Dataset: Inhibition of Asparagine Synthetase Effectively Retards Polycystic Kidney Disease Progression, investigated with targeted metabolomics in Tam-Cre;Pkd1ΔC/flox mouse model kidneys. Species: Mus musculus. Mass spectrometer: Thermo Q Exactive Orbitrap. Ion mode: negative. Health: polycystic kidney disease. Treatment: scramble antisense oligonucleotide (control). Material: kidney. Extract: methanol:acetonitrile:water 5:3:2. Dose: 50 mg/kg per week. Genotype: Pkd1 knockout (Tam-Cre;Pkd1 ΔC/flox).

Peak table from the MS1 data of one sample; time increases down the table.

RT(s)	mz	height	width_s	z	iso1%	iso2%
36	103.004	5.6e5	4	-	-	-
36	268.983	5.0e5	2	-	-	-
36	253.050	4.5e5	2	-	-	-
36	357.104	3.6e5	2	-	-	-
36	233.078	3.6e5	2	-	-	-
36	231.087	3.5e5	4	-	-	-
36	258.038	3.5e5	2	-	-	-
36	71.014	3.3e5	3	-	-	-
36	185.057	3.1e5	3	-	-	-
36	201.052	3.1e5	3	-	-	-
36	187.061	3.0e5	2	-	-	-
36	395.064	2.7e5	2	-	-	-
36	260.089	2.5e5	3	-	-	-
36	72.993	2.4e5	5	-	-	-
36	246.073	2.4e5	2	-	-	-
36	204.004	2.2e5	2	-	-	-
36	422.070	2.0e5	1	-	-	-
36	264.073	1.7e5	3	-	-	-
36	241.012	1.6e5	3	-	-	-
36	237.062	1.5e5	2	-	-	-
36	99.045	1.5e5	4	-	-	-
36	218.977	1.3e5	3	-	-	-
36	246.098	1.2e5	2	-	-	-
36	157.051	1.2e5	2	-	-	-
36	230.067	1.1e5	3	-	-	-
36	185.022	1.1e5	2	-	-	-
36	387.092	1.1e5	1	-	-	-
36	322.078	1.0e5	4	-	-	-
36	154.928	9.8e4	2	-	-	-
36	294.083	7.5e4	1	-	-	-
36	176.936	8.2e5	2	-	-	-
36	176.056	8.1e5	3	-	-	-
36	387.117	7.9e5	2	1	13	-
36	102.056	6.7e5	3	-	-	-
36	445.053	6.7e5	2	1	15	-
36	189.077	6.5e5	2	-	-	-
36	174.052	5.5e5	3	-	-	-
36	110.985	5.1e5	2	-	-	-
36	273.038	5.1e5	2	-	-	-
36	355.088	4.8e5	3	-	-	-
36	239.034	4.5e5	2	-	-	-
36	523.077	4.4e5	2	-	-	-
36	274.104	4.2e5	3	-	-	-
36	391.109	4.1e5	2	-	-	-
36	113.024	4.0e5	2	-	-	-
36	333.059	3.9e5	3	-	-	-
36	189.052	3.8e5	2	-	-	-
36	360.070	3.6e5	2	-	-	-
36	401.109	3.5e5	2	-	-	-
36	384.037	3.4e5	2	-	-	-
36	279.567	3.3e5	2	-	-	-
36	322.045	3.3e5	2	-	-	-
36	300.049	3.2e5	3	-	-	-
36	309.102	3.2e5	2	-	-	-
36	243.027	3.2e5	3	-	-	-
36	190.018	2.9e5	5	-	-	-
36	367.065	2.9e5	2	-	-	-
36	248.060	2.8e5	2	-	-	-
36	219.062	2.5e5	2	-	-	-
36	191.015	2.5e5	1	-	-	-
36	293.028	2.4e5	2	-	-	-
36	253.057	2.3e5	2	-	-	-
36	230.007	1.9e5	2	-	-	-
36	523.057	1.9e5	1	-	-	-
36	290.100	1.9e5	2	-	-	-
36	339.074	1.8e5	2	-	-	-
36	266.005	1.7e5	2	-	-	-
36	318.060	1.7e5	2	-	-	-
36	378.012	1.7e5	1	-	-	-
36	147.043	1.7e5	2	-	-	-
36	458.074	1.6e5	1	-	-	-
36	398.099	1.5e5	1	-	-	-
36	297.005	1.5e5	1	-	-	-
36	237.942	1.5e5	2	-	-	-
36	365.049	1.5e5	1	-	-	-
36	344.075	1.4e5	2	-	-	-
36	261.029	1.3e5	2	-	-	-
36	241.035	1.2e5	4	-	-	-
36	327.093	1.2e5	2	-	-	-
36	250.039	1.0e5	4	-	-	-
37	131.035	8.1e5	4	-	-	-
37	203.067	5.1e5	4	-	-	-
37	325.078	4.9e5	2	-	-	-
37	560.140	4.2e5	2	1	21	-
37	259.013	4.1e5	2	-	-	-
37	244.976	4.1e5	2	-	-	-
37	191.056	2.8e5	2	-	-	-
37	82.972	2.7e5	2	-	-	-
37	356.099	2.7e5	2	-	-	-
37	450.092	2.7e5	2	-	-	-
37	209.067	2.6e5	2	-	-	-
37	632.204	2.6e5	2	-	-	-
37	341.072	2.5e5	2	-	-	-
37	105.019	2.5e5	2	-	-	-
37	427.089	2.3e5	2	-	-	-
37	275.114	2.0e5	3	-	-	-
37	337.078	1.5e5	2	-	-	-
37	421.005	1.5e5	2	-	-	-
37	342.060	1.5e5	2	-	-	-
37	166.835	1.4e5	3	-	-	-
37	154.015	1.2e5	2	-	-	-
37	219.051	1.2e5	3	-	-	-
37	304.115	1.2e5	2	-	-	-
37	98.974	9.6e4	1	-	-	-
37	280.036	8.3e5	2	-	-	-
37	80.975	4.3e5	2	-	-	-
37	112.040	3.7e5	3	-	-	-
37	174.017	3.1e5	2	-	-	-
37	319.034	2.0e5	2	-	-	-
37	275.125	1.9e5	2	-	-	-
37	251.052	1.6e5	2	-	-	-
37	315.096	1.5e5	1	-	-	-
37	573.128	1.4e5	1	-	-	-
37	278.088	1.3e5	3	-	-	-
37	237.989	7.2e5	2	-	-	-
37	245.043	6.8e5	2	-	-	-
37	211.001	6.7e5	2	-	-	-
37	369.083	6.5e5	1	-	-	-
37	95.002	6.4e5	2	-	-	-
37	399.095	5.9e5	2	-	-	-
37	381.013	4.9e5	1	-	-	-
37	382.100	4.9e5	1	-	-	-
37	207.051	4.8e5	2	-	-	-
37	233.047	4.6e5	2	-	-	-
37	263.058	4.3e5	1	-	-	-
37	329.112	4.2e5	2	-	-	-
37	376.101	4.0e5	2	-	-	-
37	162.842	3.9e5	3	-	-	-
37	220.083	3.4e5	2	-	-	-
37	396.115	3.4e5	2	-	-	-
37	835.284	3.2e5	1	-	-	-
37	254.951	2.8e5	2	-	-	-
37	165.837	2.7e5	2	-	-	-
37	236.078	2.6e5	2	-	-	-
37	309.083	2.0e5	2	-	-	-
37	284.045	1.9e5	3	-	-	-
37	262.987	1.9e5	3	-	-	-
37	162.041	1.8e5	2	-	-	-
37	251.078	1.8e5	2	-	-	-
37	567.103	1.8e5	1	-	-	-
37	185.013	1.7e5	2	-	-	-
37	387.078	1.6e5	2	-	-	-
37	272.054	1.6e5	2	-	-	-
37	302.065	1.5e5	2	-	-	-
37	327.087	1.4e5	2	-	-	-
37	212.999	1.2e5	2	-	-	-
37	369.068	1.1e5	2	-	-	-
37	202.083	1.1e5	3	-	-	-
37	122.025	8.6e4	6	-	-	-
37	226.996	8.2e5	2	-	-	-
37	152.996	7.5e5	2	-	-	-
37	208.986	7.1e5	2	-	-	-
37	158.046	7.0e5	3	-	-	-
37	281.031	6.1e5	1	-	-	-
37	469.126	5.2e5	2	1	45	-
37	242.991	4.7e5	2	-	-	-
37	359.055	3.9e5	1	-	-	-
37	302.136	3.6e5	1	-	-	-
37	212.023	3.6e5	1	-	-	-
37	282.065	3.6e5	3	-	-	-
37	157.026	3.4e5	1	-	-	-
37	229.002	3.2e5	2	-	-	-
37	92.928	3.2e5	2	-	-	-
37	290.088	3.1e5	2	-	-	-
37	164.840	2.7e5	2	-	-	-
37	142.999	2.7e5	2	-	-	-
37	256.949	2.6e5	2	-	-	-
37	163.840	2.5e5	2	-	-	-
37	243.968	2.4e5	1	-	-	-
37	689.225	2.3e5	2	-	-	-
37	228.993	2.2e5	1	-	-	-
37	339.093	2.1e5	2	-	-	-
37	277.074	2.1e5	1	-	-	-
37	464.097	2.1e5	1	-	-	-
37	421.055	2.0e5	1	-	-	-
37	230.013	1.8e5	2	-	-	-
37	206.067	1.8e5	2	-	-	-
37	241.060	1.7e5	2	-	-	-
37	94.925	1.7e5	2	-	-	-
37	254.012	1.7e5	1	-	-	-
37	84.009	1.3e5	6	-	-	-
37	122.976	1.1e5	2	-	-	-
37	155.002	1.0e5	2	-	-	-
37	311.098	7.8e4	2	-	-	-
38	152.002	6.7e5	1	-	-	-
38	186.046	5.9e5	1	-	-	-
38	126.020	4.8e5	1	-	-	-
38	401.102	4.4e5	1	-	-	-
38	153.869	4.3e5	1	-	-	-
38	530.106	3.8e5	1	-	-	-
38	233.103	3.5e5	2	-	-	-
38	137.892	3.2e5	3	-	-	-
38	206.049	2.9e5	1	-	-	-
38	155.866	2.9e5	2	-	-	-
38	210.983	2.8e5	2	-	-	-
38	150.890	2.6e5	2	-	-	-
38	94.981	2.4e5	1	-	-	-
38	319.061	2.2e5	1	-	-	-
38	182.013	2.0e5	2	-	-	-
38	437.078	2.0e5	1	-	-	-
